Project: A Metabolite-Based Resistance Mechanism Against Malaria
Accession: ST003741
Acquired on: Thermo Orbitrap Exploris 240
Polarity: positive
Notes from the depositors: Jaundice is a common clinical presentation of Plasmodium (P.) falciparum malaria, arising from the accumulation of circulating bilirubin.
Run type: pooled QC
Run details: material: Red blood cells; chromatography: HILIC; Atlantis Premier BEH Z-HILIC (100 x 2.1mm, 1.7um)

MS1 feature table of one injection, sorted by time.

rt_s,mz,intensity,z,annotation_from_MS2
576,759.266,8.5e5,-,
576,521.168,6.9e5,-,
577,284.163,7.0e6,-,
577,618.235,7.0e5,2,
578,737.284,1.4e7,1,
578,499.186,1.2e7,1,
578,515.160,6.0e6,1,C16H36KN4O8S2+
578,737.785,1.1e6,1,
578,745.271,7.8e5,2,
579,533.123,2.1e6,-,
579,239.123,9.1e5,-,
579,404.151,8.6e5,-,
581,239.116,1.9e6,1,
581,771.222,1.2e6,-,
581,845.341,9.3e5,2,
582,240.102,3.5e6,-,
582,753.258,3.4e6,1,
582,239.118,1.6e6,1,
582,834.351,1.5e6,2,
582,734.779,6.7e5,2,
582,477.204,1.7e8,1,C16H37N4O8S2+
582,715.302,2.6e7,1,
582,530.115,4.3e6,1,
582,768.213,1.1e6,1,
582,853.329,8.9e5,2,
582,79.478,7.5e5,-,
583,239.106,7.1e8,1,
583,240.105,3.6e6,-,
584,734.277,7.3e5,1,
584,773.217,7.1e5,-,
585,239.112,4.3e6,-,
585,239.093,9.4e5,-,
585,772.221,7.3e5,-,
586,534.121,1.3e6,-,
586,535.118,8.7e5,1,
586,285.167,8.3e5,-,
587,74.096,7.5e6,-,
587,111.091,8.9e5,-,C6H11N2+
588,283.143,7.2e6,1,
588,297.159,1.6e6,1,
591,111.091,1.2e6,-,C6H11N2+
592,74.096,1.4e7,-,
593,74.096,1.4e7,-,
593,220.105,4.3e6,1,
594,147.076,2.0e6,-,Glutamine; C5H10N2O3 [M+H]+
595,74.096,1.5e7,-,
595,236.079,4.1e6,1,
596,198.123,1.5e7,1,
596,130.050,3.1e6,-,
596,199.127,1.5e6,1,
599,147.076,2.8e7,1,Glutamine; C5H10N2O3 [M+H]+
601,130.050,5.6e6,1,
601,212.139,3.5e6,1,C10H18N3O2+
601,84.044,6.8e5,1,C4H6NO+
602,169.058,2.8e6,1,
602,185.032,2.0e6,1,
602,263.082,9.9e5,1,
602,191.040,9.2e5,1,
602,250.095,7.5e5,1,
606,111.091,1.3e6,1,C6H11N2+
607,74.096,1.5e7,1,
608,133.061,1.7e6,-,
608,111.091,1.2e6,-,C6H11N2+
615,258.110,1.2e7,1,C8H21NO6P+
615,296.066,2.8e6,1,
615,280.092,2.4e6,1,C8H20NO6P [M+Na]+
615,106.050,1.2e6,1,
616,133.061,4.7e6,-,
616,199.127,7.3e5,-,
618,263.082,9.2e5,1,
619,74.096,1.4e7,-,
619,146.165,8.8e5,1,spermidine; C7H19N3 [M+H]+
623,74.096,1.4e7,1,
625,220.105,7.8e5,-,
634,231.097,7.6e5,1,
636,146.165,6.7e5,-,spermidine; C7H19N3 [M+H]+
638,74.096,1.4e7,-,
638,255.101,6.8e5,1,
640,74.096,1.4e7,-,
645,74.096,1.3e7,-,
650,74.096,1.3e7,1,
651,111.091,9.5e5,-,C6H11N2+
651,176.103,8.9e5,1,Citrulline; C6H13N3O3 [M+H]+
655,74.096,1.3e7,-,
655,203.150,7.8e5,1,C8H19N4O2+
659,198.123,3.3e6,1,
659,130.050,1.1e6,1,
659,149.063,9.0e5,1,
660,148.060,1.6e7,1,
660,417.197,1.8e6,1,
660,153.077,7.9e5,-,
664,74.096,1.3e7,-,
664,375.223,2.0e6,1,
670,111.091,9.6e5,-,C6H11N2+
676,74.096,1.3e7,-,
677,347.094,1.3e6,1,C10H23N2O7S2+
679,198.123,8.3e5,-,
680,330.072,9.3e5,1,
681,308.091,7.6e6,1,
684,111.091,9.4e5,-,C6H11N2+
689,74.096,1.4e7,1,
700,206.152,5.0e6,1,
700,146.165,9.8e5,1,spermidine; C7H19N3 [M+H]+
703,206.653,1.2e6,2,
703,185.128,1.2e6,2,
704,369.249,5.4e6,1,C18H33N4O4+
706,111.091,8.7e5,-,C6H11N2+
708,74.096,1.3e7,1,
709,179.128,6.9e6,2,
710,357.249,3.0e7,1,
710,214.647,7.5e5,2,
711,349.054,8.5e6,1,
711,371.036,9.9e5,1,
711,697.100,6.7e5,1,
714,74.096,1.2e7,-,
714,134.045,9.2e5,1,Aspartic acid; C4H7NO4 [M+H]+
717,74.096,1.2e7,-,
726,156.076,9.4e6,1,
726,162.097,2.9e6,-,
731,146.165,2.9e6,-,spermidine; C7H19N3 [M+H]+
732,189.159,3.2e7,1,Nepsilon;nepsilon;nepsilon-trimethyllysine; C9H20N2O2 [M+H]+
732,74.096,1.2e7,1,
732,190.163,3.1e6,1,
737,123.055,3.4e6,-,
737,686.097,7.7e5,1,
739,664.115,2.0e7,1,
739,73.791,8.3e5,-,
740,123.055,4.6e6,1,
743,242.641,4.6e6,-,
743,484.276,2.2e6,1,
746,242.642,5.6e6,2,
746,74.096,1.2e7,-,
746,246.181,3.9e6,1,C11H24N3O3+
746,146.165,3.1e6,-,spermidine; C7H19N3 [M+H]+
746,278.080,8.6e5,1,C9H16N3O5S+
750,74.096,1.1e7,-,
754,74.096,1.1e7,-,
759,74.096,1.1e7,-,
762,146.165,3.8e6,-,spermidine; C7H19N3 [M+H]+
763,74.096,1.2e7,-,
766,188.175,8.1e5,1,C9H22N3O+
771,74.096,1.1e7,-,
772,146.165,5.4e6,1,spermidine; C7H19N3 [M+H]+
777,74.096,1.0e7,-,
778,399.144,1.4e6,1,S-adenosyl-L-methionine; C15H22N6O5S [M+H]+
781,473.119,4.2e6,1,C14H27N4O10P2+
785,175.119,7.7e7,1,
785,181.139,7.1e6,-,
785,176.122,5.3e6,1,
785,176.116,1.1e6,1,
786,349.230,8.1e5,1,C12H29N8O4+
789,74.096,1.0e7,-,
796,431.072,6.7e5,1,
800,336.047,1.0e6,-,C11H14NO9P [M+H]+
802,147.113,5.6e6,-,
802,153.133,1.3e6,-,
802,184.073,1.2e6,-,C5H15NO4P [M]+
804,84.081,7.8e5,1,
805,147.113,7.5e6,1,
805,153.133,1.7e6,-,
805,130.086,7.8e5,1,
809,74.096,9.7e6,-,
811,74.096,9.8e6,-,
815,184.073,2.2e6,-,C5H15NO4P+
818,74.096,9.6e6,-,
820,133.097,2.7e6,-,
820,184.073,2.7e6,-,C5H15NO4P+
821,74.096,8.6e6,-,
823,116.070,3.5e6,-,C5H10NO2+
824,133.097,1.8e7,1,
826,146.165,1.8e7,1,spermidine; C7H19N3 [M+H]+
826,115.086,2.0e6,1,C5H11N2O+
826,147.168,1.4e6,-,
826,70.065,8.8e5,-,
832,74.096,9.1e6,-,
834,74.096,9.3e6,-,
839,184.073,2.7e6,-,C5H15NO4P+
841,74.096,9.4e6,-,
856,74.096,9.3e6,-,
865,665.099,1.3e6,1,
866,74.096,8.5e6,-,
871,309.165,7.6e5,1,C12H25N2O7+
875,72.081,3.7e6,1,
875,89.107,2.0e6,1,
876,74.096,7.4e6,-,
880,74.096,7.6e6,-,
881,74.096,7.8e6,-,
885,74.096,7.7e6,-,
887,74.096,7.4e6,-,
889,74.096,8.0e6,-,
905,74.096,6.4e6,-,
938,74.096,5.4e6,-,
942,759.352,8.5e5,-,
942,889.940,6.8e5,-,
946,74.096,5.2e6,-,
947,891.059,2.0e6,-,
947,840.277,7.9e5,-,
948,797.159,5.1e6,-,
949,892.997,7.1e5,-,
949,613.158,2.6e7,1,
